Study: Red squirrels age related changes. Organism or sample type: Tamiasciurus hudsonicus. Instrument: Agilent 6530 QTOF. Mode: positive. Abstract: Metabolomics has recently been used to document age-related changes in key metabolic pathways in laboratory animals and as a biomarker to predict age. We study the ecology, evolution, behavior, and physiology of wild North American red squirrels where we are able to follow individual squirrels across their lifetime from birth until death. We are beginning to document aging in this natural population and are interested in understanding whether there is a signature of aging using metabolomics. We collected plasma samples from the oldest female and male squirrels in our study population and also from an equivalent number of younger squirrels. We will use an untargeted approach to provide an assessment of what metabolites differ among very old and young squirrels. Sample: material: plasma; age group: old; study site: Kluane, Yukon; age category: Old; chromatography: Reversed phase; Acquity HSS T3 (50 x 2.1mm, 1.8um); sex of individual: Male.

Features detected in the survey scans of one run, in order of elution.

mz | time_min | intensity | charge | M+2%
435.305 | 22.26 | 5.0e3 | - | -
222.624 | 22.26 | 3.4e3 | - | -
379.279 | 22.26 | 3.2e3 | - | -
461.319 | 22.26 | 3.2e3 | - | -
126.985 | 22.26 | 3.0e3 | - | -
357.241 | 22.26 | 1.3e4 | 1 | -
329.248 | 22.26 | 9.5e3 | - | -
329.177 | 22.26 | 9.2e3 | - | -
639.408 | 22.26 | 8.7e3 | 1 | -
299.258 | 22.26 | 7.9e3 | 1 | -
140.995 | 22.26 | 6.2e3 | - | -
202.112 | 22.26 | 6.0e3 | - | -
317.247 | 22.26 | 5.9e3 | - | -
504.316 | 22.26 | 5.7e3 | - | -
634.451 | 22.26 | 4.3e3 | - | -
363.256 | 22.26 | 4.0e3 | - | -
468.350 | 22.26 | 3.5e3 | - | -
116.986 | 22.26 | 3.0e3 | - | -
505.327 | 22.26 | 3.0e3 | 1 | -
785.457 | 22.26 | 2.9e3 | - | -
417.335 | 22.27 | 1.2e4 | 1 | -
882.580 | 22.27 | 1.0e4 | 1 | -
683.432 | 22.27 | 7.9e3 | 1 | -
592.333 | 22.27 | 7.6e3 | - | -
527.316 | 22.27 | 5.7e3 | - | -
980.648 | 22.27 | 3.9e3 | - | -
727.458 | 22.28 | 5.7e3 | 1 | -
580.293 | 22.28 | 5.0e3 | 1 | -
416.772 | 22.28 | 3.0e3 | - | -
771.963 | 22.29 | 1.3e4 | 2 | -
765.982 | 22.29 | 9.9e3 | 1 | -
297.149 | 22.29 | 8.7e3 | - | -
771.476 | 22.29 | 7.2e3 | - | -
525.799 | 22.29 | 6.7e3 | - | -
770.965 | 22.29 | 4.7e3 | - | -
815.510 | 22.29 | 3.1e3 | 1 | -
523.800 | 22.29 | 3.0e3 | - | -
949.624 | 22.32 | 1.8e4 | 1 | 16
276.634 | 22.34 | 1.1e4 | - | -
476.277 | 22.34 | 6.3e3 | - | -
975.642 | 22.34 | 6.2e3 | 1 | -
239.201 | 22.34 | 5.2e3 | - | -
775.985 | 22.34 | 4.7e3 | 2 | -
468.349 | 22.34 | 4.7e3 | - | -
971.610 | 22.34 | 4.4e3 | 1 | 35
528.821 | 22.34 | 3.8e3 | - | -
537.310 | 22.34 | 3.5e3 | 2 | -
494.296 | 22.34 | 3.2e3 | 2 | -
480.311 | 22.35 | 1.6e4 | 1 | -
787.984 | 22.35 | 8.7e3 | 2 | -
685.430 | 22.35 | 6.8e3 | 1 | -
277.216 | 22.35 | 4.9e3 | 1 | -
796.971 | 22.35 | 4.1e3 | 2 | -
298.146 | 22.35 | 3.8e3 | - | -
790.990 | 22.35 | 3.1e3 | 2 | -
550.312 | 22.36 | 5.0e3 | - | -
812.985 | 22.36 | 4.5e3 | - | -
549.808 | 22.36 | 4.4e3 | - | -
565.329 | 22.36 | 1.0e4 | 2 | -
301.641 | 22.36 | 9.1e3 | 2 | -
526.299 | 22.36 | 6.7e3 | - | -
393.752 | 22.36 | 4.6e3 | - | -
302.641 | 22.36 | 4.2e3 | - | -
574.317 | 22.36 | 3.8e3 | 2 | -
300.642 | 22.36 | 3.3e3 | - | -
534.354 | 22.37 | 1.7e4 | 1 | -
307.196 | 22.37 | 6.2e3 | 1 | -
329.178 | 22.37 | 5.7e3 | 1 | -
309.138 | 22.37 | 5.5e3 | - | -
462.300 | 22.37 | 4.9e3 | - | -
556.336 | 22.38 | 7.4e3 | 1 | 24
577.323 | 22.38 | 5.8e3 | - | -
341.265 | 22.38 | 5.4e3 | - | -
313.642 | 22.38 | 4.4e3 | - | -
433.297 | 22.38 | 4.2e3 | - | -
586.313 | 22.38 | 4.0e3 | 1 | -
453.336 | 22.38 | 3.4e3 | - | -
457.332 | 22.38 | 3.0e3 | - | -
84.960 | 22.39 | 1.7e4 | - | -
304.655 | 22.39 | 1.4e4 | 2 | -
335.256 | 22.39 | 8.8e3 | - | -
385.293 | 22.39 | 8.1e3 | - | -
487.341 | 22.39 | 6.3e3 | - | -
141.960 | 22.39 | 5.5e3 | - | -
471.337 | 22.39 | 3.8e3 | - | -
357.245 | 22.39 | 3.0e3 | - | -
333.241 | 22.40 | 4.7e3 | - | -
553.327 | 22.41 | 6.3e3 | 2 | -
473.346 | 22.41 | 7.1e3 | - | -
281.658 | 22.41 | 4.2e3 | - | -
542.831 | 22.41 | 3.8e3 | - | -
288.140 | 22.41 | 3.3e3 | - | -
805.008 | 22.42 | 9.8e3 | 2 | -
809.986 | 22.42 | 4.5e3 | 2 | -
549.815 | 22.42 | 3.8e3 | - | -
354.409 | 22.43 | 1.1e4 | 1 | -
290.143 | 22.43 | 6.3e3 | - | -
810.986 | 22.44 | 1.1e4 | 2 | -
561.392 | 22.44 | 4.7e3 | - | -
290.640 | 22.45 | 9.0e3 | 2 | -
548.813 | 22.45 | 4.3e3 | - | -
605.423 | 22.45 | 4.1e3 | - | -
289.642 | 22.46 | 2.1e4 | - | -
288.641 | 22.46 | 6.1e3 | - | -
606.313 | 22.46 | 4.9e3 | 1 | -
649.445 | 22.46 | 3.9e3 | 1 | -
959.618 | 22.46 | 3.5e3 | - | -
970.673 | 22.46 | 1.7e4 | 1 | -
427.342 | 22.46 | 6.3e3 | 1 | -
259.633 | 22.46 | 5.7e3 | - | -
528.332 | 22.46 | 4.7e3 | - | -
521.337 | 22.46 | 4.6e3 | - | -
617.279 | 22.46 | 4.1e3 | - | -
525.837 | 22.46 | 3.2e3 | - | -
455.353 | 22.47 | 1.1e4 | 1 | -
433.298 | 22.47 | 8.3e3 | 1 | -
536.367 | 22.47 | 7.2e3 | - | -
267.645 | 22.47 | 3.0e3 | - | -
84.960 | 22.48 | 1.6e4 | - | -
449.325 | 22.48 | 1.2e4 | 1 | -
145.955 | 22.48 | 9.5e3 | 1 | -
140.995 | 22.48 | 6.9e3 | - | -
487.351 | 22.48 | 4.6e3 | 1 | -
558.356 | 22.48 | 4.2e3 | - | -
612.326 | 22.48 | 3.6e3 | - | -
602.299 | 22.48 | 3.6e3 | 1 | -
383.259 | 22.49 | 6.3e3 | - | -
413.270 | 22.49 | 4.1e3 | - | -
435.311 | 22.49 | 3.5e3 | - | -
575.395 | 22.49 | 3.4e3 | - | -
101.965 | 22.49 | 3.0e3 | - | -
277.215 | 22.49 | 3.0e3 | - | -
467.315 | 22.49 | 2.9e3 | - | -
308.191 | 22.50 | 1.4e4 | - | -
267.164 | 22.50 | 1.0e4 | - | -
326.165 | 22.50 | 8.7e3 | - | -
305.663 | 22.50 | 5.7e3 | - | -
566.333 | 22.50 | 4.1e3 | - | -
309.209 | 22.50 | 4.0e3 | - | -
313.169 | 22.50 | 3.9e3 | - | -
328.159 | 22.50 | 3.9e3 | - | -
483.315 | 22.50 | 3.7e3 | - | -
311.256 | 22.50 | 3.7e3 | - | -
324.161 | 22.50 | 3.6e3 | - | -
154.598 | 22.50 | 3.4e3 | - | -
535.333 | 22.51 | 1.2e4 | 2 | -
401.269 | 22.51 | 5.4e3 | - | -
585.375 | 22.51 | 4.2e3 | - | -
307.229 | 22.51 | 4.1e3 | - | -
304.155 | 22.51 | 5.1e3 | 2 | -
388.760 | 22.51 | 4.1e3 | 2 | -
460.285 | 22.51 | 4.0e3 | - | -
590.299 | 22.51 | 3.4e3 | - | -
372.311 | 22.52 | 1.6e4 | - | -
451.793 | 22.52 | 1.3e4 | 1 | -
263.236 | 22.52 | 1.2e4 | - | -
197.119 | 22.52 | 1.1e4 | - | -
438.302 | 22.52 | 1.0e4 | - | -
538.317 | 22.52 | 8.8e3 | - | -
283.642 | 22.52 | 8.6e3 | - | -
99.969 | 22.52 | 7.7e3 | - | -
460.779 | 22.52 | 5.0e3 | - | -
784.502 | 22.52 | 4.8e3 | 1 | -
972.678 | 22.52 | 4.4e3 | 1 | -
411.206 | 22.52 | 4.1e3 | - | -
284.640 | 22.52 | 4.1e3 | - | -
513.462 | 22.52 | 3.7e3 | - | -
629.432 | 22.52 | 3.4e3 | - | -
282.643 | 22.52 | 3.2e3 | - | -
539.815 | 22.52 | 3.1e3 | - | -
792.994 | 22.52 | 3.1e3 | 2 | -
365.267 | 22.53 | 2.0e4 | 1 | -
184.985 | 22.53 | 1.8e4 | - | -
468.310 | 22.53 | 1.7e4 | 1 | -
555.365 | 22.53 | 1.1e4 | 1 | -
251.201 | 22.53 | 9.5e3 | - | -
186.981 | 22.53 | 7.2e3 | - | -
490.295 | 22.53 | 4.3e3 | - | -
605.284 | 22.53 | 3.4e3 | - | -
391.329 | 22.54 | 1.1e4 | 1 | -
924.629 | 22.54 | 4.4e3 | 1 | -
470.801 | 22.54 | 4.0e3 | - | -
256.264 | 22.54 | 3.6e3 | - | -
393.301 | 22.55 | 1.5e4 | 1 | -
413.767 | 22.55 | 9.1e3 | 2 | -
420.291 | 22.55 | 6.2e3 | - | -
375.290 | 22.55 | 4.6e3 | - | -
303.229 | 22.55 | 3.2e3 | - | -
311.259 | 22.56 | 1.3e4 | 1 | -
302.650 | 22.56 | 6.2e3 | - | -
301.650 | 22.56 | 3.7e3 | - | -
351.254 | 22.56 | 1.9e4 | 1 | -
432.775 | 22.56 | 1.2e4 | 1 | -
567.344 | 22.56 | 1.1e4 | 2 | -
440.315 | 22.56 | 8.3e3 | - | -
159.093 | 22.56 | 8.3e3 | - | -
628.320 | 22.56 | 5.6e3 | - | -
462.321 | 22.56 | 4.5e3 | - | -
399.771 | 22.56 | 4.1e3 | - | -
473.326 | 22.57 | 1.8e4 | 1 | -
323.200 | 22.57 | 1.7e4 | 1 | -
433.294 | 22.57 | 1.7e4 | - | -
461.327 | 22.57 | 1.6e4 | - | -
463.338 | 22.57 | 1.3e4 | - | -
333.153 | 22.57 | 1.2e4 | 1 | -
465.325 | 22.57 | 1.1e4 | 1 | -
253.217 | 22.57 | 8.6e3 | - | -
328.150 | 22.57 | 7.7e3 | - | -
305.244 | 22.57 | 6.7e3 | - | -
479.339 | 22.57 | 6.7e3 | - | -
332.150 | 22.57 | 6.4e3 | - | -
349.273 | 22.57 | 6.0e3 | - | -
586.333 | 22.57 | 5.5e3 | - | -
459.309 | 22.57 | 5.4e3 | - | -
566.327 | 22.57 | 5.1e3 | - | -
645.433 | 22.57 | 5.1e3 | - | -
195.139 | 22.57 | 5.0e3 | - | -
489.334 | 22.57 | 4.5e3 | - | -
469.325 | 22.57 | 4.5e3 | - | -
661.441 | 22.57 | 4.4e3 | - | -
283.262 | 22.57 | 4.3e3 | - | -
638.357 | 22.57 | 4.2e3 | - | -
502.332 | 22.57 | 4.0e3 | - | -
864.544 | 22.57 | 4.0e3 | - | -
605.434 | 22.57 | 3.9e3 | - | -
443.322 | 22.57 | 3.3e3 | - | -
329.159 | 22.57 | 3.3e3 | - | -
223.170 | 22.57 | 3.2e3 | - | -
633.453 | 22.57 | 3.1e3 | - | -
603.420 | 22.57 | 3.1e3 | - | -
569.344 | 22.57 | 3.0e3 | - | -
470.378 | 22.57 | 3.0e3 | - | -
542.326 | 22.58 | 1.6e4 | - | -
243.211 | 22.58 | 1.5e4 | 1 | -
301.212 | 22.58 | 1.1e4 | - | -
529.347 | 22.58 | 7.4e3 | - | -
374.157 | 22.58 | 6.8e3 | 1 | -
181.123 | 22.58 | 5.6e3 | - | -
413.188 | 22.58 | 5.6e3 | - | -
183.137 | 22.58 | 5.4e3 | - | -
339.149 | 22.58 | 4.8e3 | - | -
169.121 | 22.58 | 4.5e3 | - | -
668.396 | 22.58 | 4.3e3 | - | -
197.153 | 22.58 | 4.2e3 | - | -
167.105 | 22.58 | 4.2e3 | - | -
104.107 | 22.58 | 3.7e3 | - | -
151.145 | 22.58 | 3.5e3 | - | -
646.425 | 22.58 | 3.3e3 | - | -
450.329 | 22.58 | 3.2e3 | - | -
648.439 | 22.58 | 3.1e3 | - | -
137.132 | 22.58 | 3.0e3 | - | -
938.645 | 22.59 | 1.0e4 | 1 | -
846.558 | 22.59 | 9.0e3 | - | -
604.315 | 22.59 | 7.7e3 | 1 | -
614.343 | 22.59 | 6.6e3 | - | -
840.542 | 22.59 | 6.6e3 | 1 | -
555.845 | 22.59 | 4.6e3 | - | -
962.645 | 22.59 | 3.6e3 | 1 | 97
564.335 | 22.59 | 3.0e3 | - | -
297.279 | 22.60 | 1.8e4 | 1 | -
464.317 | 22.60 | 1.6e4 | - | -
858.522 | 22.60 | 6.1e3 | 1 | 51
805.024 | 22.61 | 1.5e4 | 2 | -
808.032 | 22.61 | 1.2e4 | 2 | -
429.334 | 22.61 | 7.7e3 | 1 | -
552.834 | 22.61 | 6.5e3 | - | -
814.013 | 22.61 | 4.7e3 | 1 | -
551.337 | 22.61 | 4.5e3 | - | -
693.446 | 22.61 | 4.0e3 | 2 | -
987.681 | 22.61 | 3.1e3 | 1 | -
451.323 | 22.61 | 6.9e3 | - | -
522.823 | 22.61 | 3.4e3 | - | -
998.702 | 22.62 | 1.3e4 | - | -
494.356 | 22.62 | 4.4e3 | - | -
311.157 | 22.63 | 7.3e3 | - | -
650.440 | 22.63 | 6.8e3 | 1 | -
704.447 | 22.63 | 6.6e3 | 1 | 24
571.378 | 22.63 | 6.3e3 | - | -
313.274 | 22.63 | 5.6e3 | 1 | -
443.331 | 22.63 | 5.6e3 | 1 | -
438.311 | 22.63 | 5.4e3 | - | -
516.345 | 22.63 | 3.1e3 | - | -
672.422 | 22.63 | 3.0e3 | 1 | -
352.179 | 22.64 | 1.5e4 | - | -
293.180 | 22.64 | 9.7e3 | - | -
354.175 | 22.64 | 6.1e3 | - | -
535.350 | 22.64 | 5.8e3 | 2 | -
141.960 | 22.64 | 5.7e3 | - | -
412.777 | 22.64 | 4.6e3 | - | -
663.451 | 22.64 | 4.5e3 | 1 | -
255.231 | 22.64 | 4.0e3 | - | -
334.209 | 22.64 | 3.8e3 | - | -
309.240 | 22.64 | 3.2e3 | - | -
184.985 | 22.65 | 2.0e4 | 1 | 43
84.960 | 22.65 | 1.5e4 | - | -
273.665 | 22.65 | 1.1e4 | 2 | -
598.384 | 22.65 | 9.5e3 | - | -
466.331 | 22.65 | 8.5e3 | - | -
168.982 | 22.65 | 8.1e3 | - | -
620.376 | 22.65 | 7.2e3 | - | -
304.259 | 22.65 | 7.1e3 | - | -
631.452 | 22.65 | 5.6e3 | - | -
477.346 | 22.65 | 5.5e3 | - | -
455.323 | 22.65 | 5.2e3 | 1 | -
629.433 | 22.65 | 4.8e3 | - | -
619.436 | 22.65 | 4.3e3 | - | -
538.377 | 22.65 | 3.6e3 | - | -
283.276 | 22.65 | 3.5e3 | - | -
627.426 | 22.65 | 3.3e3 | - | -
647.441 | 22.65 | 3.2e3 | - | -
463.339 | 22.66 | 2.0e4 | - | -
436.342 | 22.66 | 1.6e4 | - | -
699.410 | 22.66 | 1.4e4 | 1 | 17
282.279 | 22.66 | 1.1e4 | - | -
145.954 | 22.66 | 9.7e3 | - | -
321.241 | 22.66 | 8.6e3 | - | -
99.969 | 22.66 | 8.0e3 | - | -
140.995 | 22.66 | 7.1e3 | - | -
303.231 | 22.66 | 4.0e3 | - | -
101.965 | 22.66 | 3.4e3 | - | -
574.386 | 22.66 | 1.1e4 | - | -
550.385 | 22.66 | 8.9e3 | - | -
490.816 | 22.66 | 7.7e3 | - | -
986.688 | 22.66 | 7.4e3 | - | -
966.663 | 22.66 | 5.7e3 | - | -
291.649 | 22.66 | 5.0e3 | - | -
522.595 | 22.66 | 3.2e3 | - | -
290.649 | 22.67 | 1.5e4 | 2 | -
311.163 | 22.67 | 1.1e4 | 2 | -
312.161 | 22.67 | 4.9e3 | - | -
289.649 | 22.67 | 3.9e3 | - | -
544.843 | 22.67 | 3.6e3 | - | -
551.832 | 22.67 | 3.2e3 | - | -
814.011 | 22.68 | 1.0e4 | 2 | -
816.009 | 22.68 | 3.5e3 | 2 | -
815.512 | 22.71 | 5.1e3 | - | -
548.827 | 22.71 | 4.0e3 | 1 | 80
552.831 | 22.72 | 1.4e4 | 2 | -
125.985 | 22.72 | 9.6e3 | - | -
813.012 | 22.72 | 4.2e3 | - | -
522.823 | 22.72 | 4.0e3 | - | -
783.999 | 22.72 | 3.9e3 | 2 | -
282.665 | 22.72 | 3.0e3 | - | -
504.308 | 22.73 | 1.2e4 | - | -
433.783 | 22.73 | 1.2e4 | 2 | -
808.032 | 22.73 | 1.1e4 | 2 | -
361.168 | 22.73 | 8.6e3 | - | -
445.784 | 22.73 | 7.5e3 | - | -
351.235 | 22.73 | 7.3e3 | - | -
562.334 | 22.74 | 1.5e4 | 1 | 23
619.294 | 22.74 | 1.2e4 | 1 | -
964.659 | 22.74 | 8.3e3 | 1 | 41
459.808 | 22.74 | 7.4e3 | 2 | -
419.319 | 22.74 | 7.4e3 | - | -
343.193 | 22.74 | 4.8e3 | - | -
287.236 | 22.74 | 4.3e3 | - | -
339.288 | 22.75 | 1.4e4 | - | -
522.354 | 22.75 | 1.4e4 | - | -
374.326 | 22.75 | 8.1e3 | 1 | -
860.534 | 22.75 | 6.2e3 | 1 | -
990.584 | 22.75 | 5.0e3 | 1 | -
385.275 | 22.75 | 4.7e3 | - | -
436.344 | 22.75 | 4.4e3 | - | -
616.268 | 22.75 | 3.8e3 | - | -
712.424 | 22.75 | 3.7e3 | - | -
558.365 | 22.75 | 3.5e3 | - | -
872.571 | 22.75 | 3.3e3 | - | -
853.538 | 22.75 | 3.0e3 | - | -
614.348 | 22.76 | 1.2e4 | - | -
842.555 | 22.76 | 1.0e4 | 1 | 24
848.574 | 22.76 | 8.9e3 | 1 | -
363.294 | 22.76 | 8.5e3 | - | -
604.314 | 22.76 | 7.2e3 | 1 | 55
104.107 | 22.76 | 6.7e3 | - | -
693.459 | 22.76 | 6.0e3 | 1 | -
313.273 | 22.76 | 5.7e3 | - | -
608.327 | 22.76 | 5.0e3 | - | -
523.364 | 22.76 | 4.8e3 | - | -
569.372 | 22.76 | 4.5e3 | - | -
828.533 | 22.76 | 3.5e3 | 1 | -
263.237 | 22.76 | 1.4e4 | 1 | -
520.341 | 22.76 | 1.3e4 | - | -
556.373 | 22.76 | 9.7e3 | - | -
532.351 | 22.76 | 6.9e3 | - | -
497.349 | 22.76 | 6.5e3 | 1 | -
718.444 | 22.76 | 5.7e3 | 1 | -
868.561 | 22.76 | 5.7e3 | 1 | -
648.433 | 22.76 | 5.7e3 | - | -
521.353 | 22.76 | 5.1e3 | - | -
640.363 | 22.76 | 4.9e3 | - | -
167.071 | 22.76 | 4.6e3 | - | -
698.436 | 22.76 | 3.6e3 | - | -
556.854 | 22.76 | 3.3e3 | - | -
407.316 | 22.76 | 3.0e3 | - | -
629.440 | 22.77 | 1.5e4 | 1 | -
542.326 | 22.77 | 1.5e4 | - | -
672.423 | 22.77 | 1.0e4 | - | -
389.273 | 22.77 | 9.9e3 | 1 | -
475.339 | 22.77 | 9.7e3 | 1 | -
670.409 | 22.77 | 7.2e3 | 1 | -
